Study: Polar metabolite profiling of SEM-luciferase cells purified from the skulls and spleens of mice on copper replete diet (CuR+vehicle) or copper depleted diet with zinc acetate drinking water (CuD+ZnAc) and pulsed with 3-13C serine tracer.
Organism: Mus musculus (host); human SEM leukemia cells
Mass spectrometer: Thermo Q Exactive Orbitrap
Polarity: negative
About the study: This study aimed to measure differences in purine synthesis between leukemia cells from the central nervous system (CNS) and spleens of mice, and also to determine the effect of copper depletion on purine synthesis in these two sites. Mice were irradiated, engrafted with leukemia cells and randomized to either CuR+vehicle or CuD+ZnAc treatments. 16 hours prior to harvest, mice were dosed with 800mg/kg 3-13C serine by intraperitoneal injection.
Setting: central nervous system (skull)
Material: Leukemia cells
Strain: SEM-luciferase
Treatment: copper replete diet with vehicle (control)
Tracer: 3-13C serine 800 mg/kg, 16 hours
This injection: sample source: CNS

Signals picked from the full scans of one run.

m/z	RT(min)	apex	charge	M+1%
425.005	5.63	1.3e6	-	-
152.985	5.63	7.8e5	-	-
154.981	5.63	6.0e5	-	-
88.107	5.63	5.7e5	-	-
340.205	5.65	5.5e5	-	-
175.014	5.65	4.2e5	-	-
395.996	5.66	1.4e6	-	-
395.016	5.66	1.0e6	-	-
138.989	5.66	9.1e5	-	-
174.984	5.66	7.0e5	-	-
350.988	5.66	5.4e5	-	-
179.057	5.66	4.9e5	-	-
139.990	5.68	3.8e6	-	-
257.996	5.68	2.9e6	-	-
91.717	5.68	6.6e5	-	-
106.041	5.68	4.1e5	-	-
205.975	5.68	3.8e5	-	-
256.975	5.70	6.6e5	-	-
154.995	5.70	6.2e5	-	-
188.984	5.70	6.1e5	-	-
208.974	5.70	5.2e5	-	-
122.025	5.70	4.7e5	-	-
394.761	5.72	1.3e6	-	-
378.972	5.72	6.8e5	-	-
112.004	5.72	5.6e5	-	-
585.982	5.72	5.2e5	-	-
261.975	5.74	8.6e5	-	-
214.988	5.74	5.1e5	-	-
330.048	5.76	3.7e6	-	-
408.048	5.76	1.6e6	-	-
394.752	5.76	1.3e6	-	-
828.899	5.78	6.7e5	-	-
129.031	5.80	4.8e5	-	-
84.332	5.80	3.8e5	-	-
141.017	5.82	3.3e6	-	-
834.906	5.82	7.5e5	-	-
148.044	5.82	4.3e5	-	-
91.717	5.82	3.0e5	-	-
495.977	5.84	5.9e5	-	-
593.984	5.84	3.1e5	-	-
87.885	5.86	3.0e6	-	-
532.965	5.86	3.1e5	-	-
115.060	5.88	2.6e6	-	-
83.025	5.88	6.9e5	-	-
394.762	5.88	5.3e5	-	-
396.997	5.88	3.8e5	-	-
108.022	5.88	3.1e5	-	-
363.998	5.89	2.8e6	-	-
584.979	5.89	1.6e6	-	-
395.991	5.89	4.4e5	-	-
283.988	5.89	4.2e5	-	-
154.049	5.89	2.5e5	-	-
122.086	5.91	3.5e6	-	-
595.994	5.91	4.9e5	-	-
135.971	5.91	3.9e5	-	-
199.171	5.91	3.4e5	-	-
246.024	5.93	3.7e5	-	-
112.004	5.93	3.2e5	-	-
123.009	5.95	6.2e5	-	-
116.061	5.95	3.6e5	-	-
129.056	5.95	3.2e5	-	-
88.107	5.95	2.4e5	-	-
147.067	5.95	2.2e5	-	-
196.060	5.97	4.6e5	-	-
719.039	5.97	4.5e5	-	-
291.054	5.97	2.1e5	-	-
203.037	5.99	1.0e6	-	-
291.009	5.99	6.5e5	-	-
488.993	5.99	4.7e5	-	-
399.962	5.99	2.4e5	-	-
146.018	5.99	2.2e5	-	-
112.988	6.01	3.7e6	-	-
120.070	6.01	2.0e6	-	-
274.026	6.01	7.2e5	-	-
317.019	6.01	6.5e5	-	-
774.966	6.01	6.2e5	-	-
137.036	6.01	5.9e5	-	-
247.027	6.01	5.7e5	-	-
153.993	6.01	4.1e5	-	-
294.994	6.01	3.9e5	-	-
389.013	6.01	3.5e5	-	-
157.062	6.01	3.0e5	-	-
173.046	6.01	3.0e5	-	-
293.033	6.01	2.7e5	-	-
780.953	6.01	2.5e5	-	-
275.022	6.03	2.6e6	1	10
523.076	6.03	7.8e5	-	-
407.065	6.03	5.6e5	-	-
187.025	6.03	4.3e5	-	-
217.053	6.03	2.9e5	-	-
568.983	6.03	2.9e5	-	-
363.039	6.05	2.2e6	-	-
548.969	6.05	1.2e6	1	44
159.011	6.05	1.1e6	-	-
165.077	6.05	1.1e6	-	-
121.030	6.05	9.7e5	-	-
110.025	6.05	7.8e5	-	-
447.060	6.05	7.0e5	-	-
142.051	6.05	7.0e5	-	-
215.838	6.05	5.1e5	-	-
394.924	6.05	5.1e5	-	-
762.968	6.05	3.7e5	-	-
318.053	6.05	3.3e5	-	-
392.074	6.05	2.5e5	-	-
155.001	6.07	1.8e6	-	-
319.049	6.07	1.3e6	-	-
377.055	6.07	4.5e5	-	-
154.981	6.07	3.8e5	-	-
372.027	6.07	3.5e5	-	-
198.986	6.07	2.6e5	-	-
419.065	6.07	2.5e5	-	-
390.038	6.09	2.8e6	-	-
373.023	6.09	1.1e6	-	-
219.015	6.09	8.6e5	-	-
114.059	6.09	7.3e5	-	-
503.050	6.09	5.6e5	-	-
389.821	6.09	4.8e5	-	-
115.053	6.09	3.2e5	-	-
818.595	6.09	2.8e5	-	-
555.023	6.11	1.9e6	1	29
382.966	6.11	1.5e6	-	-
366.998	6.11	1.4e6	-	-
142.015	6.11	1.4e6	-	-
300.018	6.11	9.4e5	-	-
384.052	6.11	7.7e5	-	-
364.973	6.11	6.0e5	-	-
316.740	6.11	5.8e5	-	-
389.055	6.11	5.1e5	-	-
351.961	6.11	5.1e5	-	-
175.014	6.11	4.9e5	-	-
318.933	6.11	4.8e5	-	-
362.043	6.11	4.7e5	-	-
359.003	6.11	4.7e5	-	-
319.004	6.11	4.6e5	-	-
126.020	6.11	4.2e5	-	-
292.012	6.11	3.7e5	-	-
493.065	6.11	2.1e5	-	-
127.004	6.12	2.5e6	-	-
126.905	6.12	2.1e6	-	-
333.047	6.12	1.9e6	1	18
387.822	6.12	1.3e6	-	-
151.027	6.12	1.1e6	-	-
593.961	6.12	9.6e5	-	-
187.026	6.12	8.8e5	-	-
167.035	6.12	8.1e5	-	-
782.950	6.12	5.0e5	-	-
425.990	6.12	4.2e5	-	-
176.029	6.12	3.7e5	-	-
390.050	6.12	3.7e5	-	-
171.067	6.12	2.9e5	-	-
699.013	6.12	2.8e5	-	-
320.063	6.12	2.6e5	-	-
173.057	6.12	2.5e5	-	-
189.041	6.14	3.7e6	1	10
187.098	6.14	2.1e6	-	-
207.052	6.14	1.9e6	-	-
287.042	6.14	1.2e6	-	-
116.036	6.14	9.6e5	-	-
378.989	6.14	8.5e5	-	-
137.025	6.14	8.3e5	-	-
316.041	6.14	8.0e5	-	-
187.073	6.14	7.3e5	-	-
231.052	6.14	6.7e5	-	-
173.027	6.14	6.4e5	-	-
256.095	6.14	4.9e5	-	-
74.025	6.14	4.7e5	-	-
384.976	6.14	4.3e5	-	-
273.006	6.14	3.5e5	-	-
125.995	6.14	3.3e5	-	-
114.020	6.14	3.1e5	-	-
254.016	6.16	2.9e6	-	-
286.920	6.16	2.7e6	1	11
203.057	6.16	9.8e5	-	-
455.099	6.16	4.5e5	-	-
201.982	6.16	4.4e5	-	-
728.996	6.16	4.4e5	-	-
192.034	6.16	4.1e5	-	-
188.025	6.16	3.9e5	-	-
237.062	6.16	3.2e5	-	-
165.997	6.18	1.5e6	-	-
150.002	6.18	1.4e6	-	-
291.037	6.18	1.4e6	-	-
386.974	6.18	1.1e6	-	-
784.156	6.18	8.6e5	1	45
203.020	6.18	6.9e5	-	-
335.063	6.18	6.6e5	-	-
557.021	6.18	6.0e5	-	-
381.032	6.18	4.7e5	-	-
338.074	6.18	3.8e5	-	-
315.037	6.18	3.3e5	-	-
367.053	6.18	3.1e5	-	-
518.965	6.20	2.7e6	1	22
120.999	6.20	2.1e6	-	-
189.022	6.20	2.0e6	-	-
241.021	6.20	1.9e6	-	-
275.041	6.20	1.6e6	-	-
167.005	6.20	1.1e6	-	-
236.005	6.20	9.9e5	-	-
197.031	6.20	9.3e5	-	-
391.573	6.20	7.4e5	-	-
233.048	6.20	6.6e5	-	-
379.980	6.20	6.5e5	-	-
435.080	6.20	6.1e5	-	-
123.015	6.20	4.2e5	-	-
477.071	6.20	4.1e5	-	-
244.008	6.20	3.7e5	-	-
127.040	6.20	3.3e5	-	-
200.057	6.20	3.3e5	-	-
180.034	6.20	2.8e5	-	-
179.036	6.20	2.8e5	-	-
366.972	6.20	2.7e5	-	-
169.082	6.20	2.4e5	-	-
423.060	6.22	2.0e6	1	17
219.052	6.22	1.8e6	-	-
476.162	6.22	1.6e6	2	54
287.059	6.22	1.3e6	-	-
193.024	6.22	6.5e5	-	-
278.014	6.22	6.3e5	-	-
381.971	6.22	6.2e5	-	-
345.024	6.22	6.0e5	-	-
953.334	6.22	5.0e5	1	57
213.041	6.22	4.4e5	-	-
573.093	6.22	4.0e5	-	-
105.022	6.22	3.1e5	-	-
116.935	6.22	3.1e5	-	-
495.064	6.22	2.5e5	-	-
138.002	6.24	3.8e6	-	-
242.029	6.24	3.2e6	1	15
115.004	6.24	3.0e6	-	-
265.057	6.24	2.6e6	1	14
380.987	6.24	2.4e6	1	18
460.079	6.24	2.0e6	-	-
159.030	6.24	1.9e6	-	-
149.046	6.24	1.1e6	-	-
296.476	6.24	6.8e5	-	-
319.988	6.24	6.5e5	-	-
343.066	6.24	6.2e5	-	-
100.041	6.24	5.7e5	-	-
277.038	6.24	5.5e5	-	-
226.019	6.24	5.2e5	-	-
193.036	6.24	5.1e5	-	-
422.064	6.24	5.1e5	-	-
244.055	6.24	4.3e5	-	-
392.049	6.24	3.6e5	-	-
679.020	6.24	3.1e5	-	-
405.030	6.24	3.1e5	-	-
109.030	6.24	2.5e5	-	-
375.075	6.26	3.7e6	1	17
168.078	6.26	2.6e6	-	-
113.025	6.26	1.7e6	-	-
469.085	6.26	1.4e6	-	-
218.036	6.26	1.3e6	-	-
293.052	6.26	1.1e6	-	-
260.055	6.26	9.6e5	-	-
297.047	6.26	8.3e5	-	-
225.041	6.26	7.2e5	-	-
85.005	6.26	7.2e5	-	-
189.091	6.26	7.1e5	-	-
532.121	6.26	6.4e5	-	-
163.041	6.26	5.8e5	-	-
241.036	6.26	4.9e5	-	-
125.900	6.26	4.8e5	-	-
433.064	6.26	4.7e5	-	-
131.024	6.26	4.5e5	-	-
454.094	6.26	4.5e5	-	-
547.113	6.26	3.6e5	-	-
237.125	6.26	3.3e5	-	-
503.197	6.26	2.9e5	-	-
246.043	6.26	2.8e5	-	-
141.020	6.28	2.3e6	-	-
283.045	6.28	3.3e5	-	-
153.020	6.30	1.6e6	-	-
475.072	6.30	8.7e5	-	-
323.044	6.30	6.3e5	-	-
182.996	6.30	6.1e5	-	-
397.042	6.30	3.9e5	-	-
183.988	6.30	3.7e5	-	-
136.993	6.30	3.2e5	-	-
276.073	6.30	3.2e5	-	-
459.907	6.30	2.5e5	-	-
531.118	6.32	2.5e6	-	-
453.090	6.32	2.1e6	-	-
263.066	6.32	2.0e6	-	-
172.034	6.32	1.8e6	-	-
401.059	6.32	9.0e5	-	-
374.079	6.32	8.6e5	-	-
545.114	6.32	8.5e5	-	-
125.025	6.32	7.1e5	-	-
530.122	6.32	6.8e5	-	-
215.020	6.32	5.5e5	-	-
253.034	6.32	5.1e5	-	-
279.037	6.32	3.9e5	-	-
220.036	6.32	3.8e5	-	-
135.987	6.32	3.5e5	-	-
847.596	6.32	3.4e5	-	-
437.075	6.32	2.8e5	-	-
291.975	6.32	2.8e5	-	-
470.089	6.32	2.7e5	-	-
127.898	6.32	2.2e5	-	-
151.062	6.34	2.9e6	-	-
245.044	6.34	1.7e6	-	-
169.015	6.34	1.7e6	-	-
202.049	6.34	1.2e6	-	-
347.027	6.34	1.1e6	-	-
261.077	6.34	7.3e5	-	-
186.087	6.34	7.1e5	-	-
460.902	6.34	7.0e5	-	-
212.024	6.34	6.8e5	-	-
457.061	6.34	6.3e5	-	-
370.060	6.34	6.1e5	-	-
143.035	6.34	5.0e5	-	-
593.119	6.34	4.8e5	-	-
464.119	6.34	4.4e5	-	-
261.044	6.34	3.7e5	-	-
389.073	6.34	3.2e5	-	-
101.061	6.34	3.2e5	-	-
351.075	6.34	3.0e5	-	-
432.084	6.34	2.5e5	-	-
100.004	6.35	1.8e6	-	-
479.087	6.35	1.2e6	-	-
212.076	6.35	8.9e5	-	-
487.096	6.35	7.8e5	-	-
185.987	6.35	6.6e5	-	-
114.937	6.35	5.6e5	-	-
139.004	6.35	4.6e5	-	-
193.012	6.35	4.6e5	-	-
269.213	6.35	4.6e5	-	-
413.072	6.35	4.5e5	-	-
115.077	6.35	4.4e5	-	-
107.024	6.35	3.9e5	-	-
118.999	6.35	3.3e5	-	-
241.218	6.35	3.1e5	-	-
185.046	6.35	3.0e5	-	-
281.029	6.35	2.9e5	-	-
201.041	6.37	3.0e6	1	10
243.052	6.37	3.0e6	-	-
183.030	6.37	8.2e5	-	-
235.047	6.37	6.5e5	-	-
199.025	6.37	4.8e5	-	-
206.992	6.37	4.7e5	-	-
319.021	6.37	3.8e5	-	-
257.996	6.37	3.7e5	-	-
345.084	6.37	3.3e5	-	-
112.017	6.37	3.1e5	-	-
216.979	6.37	2.9e5	-	-
151.982	6.37	2.7e5	-	-
183.000	6.37	2.7e5	-	-
257.993	6.37	2.6e5	-	-
309.985	6.37	2.5e5	-	-
155.035	6.37	2.5e5	-	-
249.026	6.37	2.2e5	-	-
458.904	6.39	1.1e6	-	-
292.032	6.39	7.6e5	-	-
112.012	6.39	5.3e5	-	-
493.083	6.39	3.2e5	-	-
128.011	6.39	3.0e5	-	-
200.021	6.39	3.0e5	-	-
130.999	6.39	2.9e5	-	-
220.120	6.39	2.9e5	-	-
870.592	6.39	2.6e5	-	-
297.154	6.41	2.5e6	1	22
127.004	6.41	2.4e6	-	-
340.205	6.41	1.4e6	-	-
157.124	6.41	1.1e6	-	-
135.046	6.41	9.9e5	-	-
164.989	6.41	8.4e5	-	-
378.136	6.41	6.0e5	-	-
284.269	6.41	5.7e5	-	-
207.031	6.41	5.0e5	-	-
327.181	6.41	4.8e5	-	-
415.010	6.41	4.6e5	-	-
313.166	6.41	4.5e5	-	-
505.066	6.41	4.1e5	-	-
197.996	6.41	4.0e5	-	-
210.034	6.41	3.9e5	-	-
223.047	6.41	3.9e5	-	-
517.213	6.41	3.6e5	-	-
283.069	6.41	3.4e5	-	-
419.066	6.41	2.8e5	-	-
385.053	6.41	2.1e5	-	-
170.994	6.43	1.0e6	-	-
125.900	6.43	4.3e5	-	-
575.108	6.43	4.2e5	-	-
145.051	6.43	4.1e5	-	-
173.046	6.43	3.4e5	-	-
129.092	6.43	2.9e5	-	-
396.971	6.45	1.5e6	-	-
216.016	6.45	1.4e6	-	-
305.052	6.45	9.3e5	-	-
217.036	6.45	6.5e5	-	-
369.100	6.45	5.8e5	-	-
191.040	6.45	4.9e5	-	-
287.965	6.45	4.5e5	-	-
115.040	6.45	3.4e5	-	-
549.987	6.45	2.9e5	-	-
196.062	6.47	5.4e5	-	-
387.020	6.47	3.1e5	-	-
393.069	6.47	2.9e5	-	-
205.072	6.47	2.3e5	-	-
208.047	6.47	1.9e5	-	-
